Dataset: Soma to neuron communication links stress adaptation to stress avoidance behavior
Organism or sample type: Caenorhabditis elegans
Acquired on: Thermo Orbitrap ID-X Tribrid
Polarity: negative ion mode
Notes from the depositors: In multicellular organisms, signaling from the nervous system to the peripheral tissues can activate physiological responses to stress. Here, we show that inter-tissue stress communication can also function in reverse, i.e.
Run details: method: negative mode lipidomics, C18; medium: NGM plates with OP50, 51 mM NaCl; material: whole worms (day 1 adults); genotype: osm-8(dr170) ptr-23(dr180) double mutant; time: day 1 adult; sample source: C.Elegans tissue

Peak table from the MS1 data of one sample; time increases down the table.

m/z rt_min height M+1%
435.2750 3.07 6.4e5 28
554.3461 3.12 5.3e5 28
427.1099 3.17 9.9e5 17
367.0887 3.17 4.0e5 13
356.2803 3.19 1.7e6 23
287.2016 3.19 6.8e5 16
478.2936 3.22 1.8e7 25
314.2700 3.22 1.0e6 17
374.2909 3.22 9.9e5 20
275.2015 3.27 2.3e6 21
441.2029 3.27 1.5e6 28
587.4058 3.30 1.1e7 29
580.3619 3.30 4.3e6 31
452.2780 3.30 2.5e6 24
586.3996 3.30 6.6e5 -
381.1408 3.30 5.7e5 18
299.2016 3.35 9.1e5 21
478.2936 3.42 6.4e6 24
485.3375 3.45 2.7e6 23
475.3274 3.47 3.0e6 26
506.2885 3.47 2.2e6 27
251.2015 3.50 1.0e6 21
504.3093 3.50 5.1e5 26
421.1537 3.50 4.1e5 -
382.2960 3.50 4.1e5 -
568.3618 3.52 1.1e6 21
509.1701 3.52 7.1e5 32
301.2052 3.58 4.8e5 -
301.2172 3.63 1.1e8 20
466.2936 3.63 3.9e6 33
257.2273 3.63 3.1e6 15
383.2200 3.63 2.3e6 30
603.4417 3.63 1.1e6 -
604.4450 3.63 7.5e5 -
646.5049 3.63 4.9e5 -
473.2830 3.63 4.3e5 42
625.4230 3.63 3.9e5 -
404.3014 3.65 1.9e6 25
312.2543 3.65 1.1e6 25
297.2434 3.65 1.0e6 24
344.2803 3.65 3.8e5 -
339.2901 3.68 6.2e5 29
299.2590 3.70 5.2e5 20
289.2172 3.73 9.6e5 20
370.2960 3.73 6.3e5 28
695.3113 3.75 6.2e6 41
277.2172 3.78 1.4e7 19
341.2694 3.78 3.9e6 23
492.3092 3.78 3.4e6 26
594.3774 3.80 3.3e6 29
548.4166 3.80 7.2e5 27
381.3371 3.80 7.0e5 25
265.2171 3.85 1.5e6 16
369.2432 3.88 5.2e5 28
492.3092 3.91 3.7e6 27
441.1075 3.91 1.0e6 25
509.1701 3.93 7.9e5 32
303.2329 3.96 2.1e7 20
385.2356 3.96 5.6e5 -
253.2172 4.01 5.6e6 17
582.3774 4.01 5.7e5 -
431.3162 4.01 4.6e5 -
461.3116 4.01 3.9e5 33
375.1845 4.08 7.2e6 11
291.2328 4.08 8.1e5 23
401.2905 4.08 6.9e5 22
305.2397 4.08 4.2e5 -
489.3430 4.11 1.8e6 30
376.1839 4.11 6.5e5 24
480.3092 4.13 4.4e6 26
916.5324 4.18 4.0e5 56
279.2329 4.24 2.9e7 19
361.2357 4.24 7.9e5 24
389.2905 4.29 1.7e6 25
478.3299 4.31 6.0e5 -
422.3501 4.36 2.8e6 25
415.3061 4.36 7.9e5 27
503.2138 4.41 1.1e6 28
359.1532 4.44 3.9e5 13
464.3143 4.49 4.5e6 26
396.2176 4.49 2.2e6 28
305.2485 4.51 2.0e7 21
387.2513 4.51 5.5e5 25
466.3299 4.56 2.9e6 26
267.2329 4.59 3.6e7 18
349.2357 4.59 9.9e5 17
494.3249 4.59 5.2e5 28
351.2326 4.61 1.7e6 26
449.2032 4.64 8.3e5 20
313.0783 4.64 4.4e5 -
293.2485 4.69 7.1e5 19
495.1724 4.77 1.1e6 21
423.3840 4.77 4.9e5 36
255.2328 4.87 2.0e8 16
511.4728 4.87 1.3e6 42
273.0979 4.87 5.3e5 -
337.2358 4.89 3.4e6 19
255.2416 4.89 9.7e5 -
255.2217 4.89 4.2e5 -
489.3429 4.94 4.5e5 25
281.2486 4.97 8.1e7 19
363.2513 4.97 2.3e6 30
563.5042 4.97 4.8e5 -
281.2566 5.00 4.9e5 -
429.3218 5.05 4.7e5 23
508.3405 5.12 7.5e5 28
307.2642 5.22 2.7e6 21
383.3527 5.22 4.8e5 27
269.2485 5.30 8.0e6 17
417.3219 5.38 1.4e7 25
269.2486 5.50 6.0e6 17
896.5648 5.50 6.3e5 61
413.3269 5.53 4.7e5 22
295.2641 5.58 2.6e6 21
860.5647 5.58 5.1e5 50
355.3214 5.68 5.9e5 26
522.3562 5.76 4.1e5 31
295.2642 5.83 6.9e7 20
377.2670 5.83 2.2e6 19
874.5801 5.96 5.7e5 46
753.4491 5.99 6.2e5 46
870.5278 5.99 6.1e5 61
748.5183 5.99 5.6e5 48
443.2472 6.06 2.5e7 21
525.2502 6.06 5.8e5 23
858.5276 6.09 2.7e6 58
283.2558 6.24 2.3e6 -
283.2537 6.24 1.3e6 -
283.2507 6.24 5.7e5 -
283.2642 6.26 1.8e8 19
365.2670 6.26 4.3e6 20
567.5356 6.26 2.3e6 36
447.2700 6.26 5.9e5 24
589.5175 6.26 5.8e5 33
331.1397 6.26 4.0e5 -
283.2721 6.29 8.6e5 -
401.3270 6.29 5.5e5 29
309.2798 6.31 2.0e6 17
369.3371 6.42 4.0e5 25
409.3684 6.47 1.0e6 25
834.5283 6.47 9.7e5 53
884.5434 6.62 1.7e7 57
259.1185 6.62 6.7e5 16
538.4109 6.67 6.3e6 34
564.3440 6.77 4.1e6 36
346.1769 6.77 1.8e6 18
517.2658 6.80 1.1e6 31
297.2797 6.85 1.4e6 21
872.5433 6.90 7.6e5 63
441.3582 6.97 1.3e6 29
782.4757 7.03 8.7e5 56
860.5433 7.05 8.3e6 55
822.5281 7.08 1.1e6 47
297.2798 7.15 2.0e6 19
848.5434 7.20 1.2e6 53
563.2350 7.20 6.5e5 36
383.3526 7.23 1.9e6 28
425.3632 7.25 5.9e6 29
886.5588 7.30 7.7e6 57
855.5014 7.35 3.9e5 51
881.5169 7.43 2.6e6 55
810.5279 7.46 2.3e6 50
409.3108 7.51 1.8e6 30
758.4755 7.51 9.5e5 50
798.5281 7.53 7.1e5 43
323.2954 7.53 5.0e5 28
836.5433 7.56 3.2e6 50
874.5591 7.61 4.8e5 62
886.5589 7.66 9.0e6 55
784.4913 7.79 8.7e5 56
455.3738 7.89 6.8e5 32
786.5281 7.91 4.0e5 52
708.4601 7.94 4.7e5 41
862.5590 8.02 1.1e7 55
888.5746 8.04 7.2e5 61
824.5437 8.09 6.8e6 50
774.5281 8.09 4.9e5 50
794.4969 8.09 4.1e5 44
337.3110 8.12 6.3e5 25
820.5124 8.14 6.1e5 50
311.2955 8.17 7.6e6 21
812.5437 8.17 1.3e6 48
397.3683 8.17 9.5e5 29
437.3996 8.24 1.5e6 33
869.5172 8.24 7.3e5 56
839.5625 8.29 1.1e6 -
382.3323 8.29 5.3e5 24
888.5746 8.50 7.2e6 58
733.4807 8.50 6.9e5 45
762.5282 8.50 4.3e5 49
838.5590 8.55 2.2e6 -
760.4913 8.57 1.6e6 45
566.4422 8.60 3.9e6 37
800.5437 8.60 1.9e6 48
895.5325 8.62 9.3e5 53
722.4758 8.62 8.9e5 47
812.5437 8.68 6.9e5 48
808.5125 8.73 5.2e5 53
710.4757 8.73 3.9e5 42
864.5745 8.80 3.2e6 53
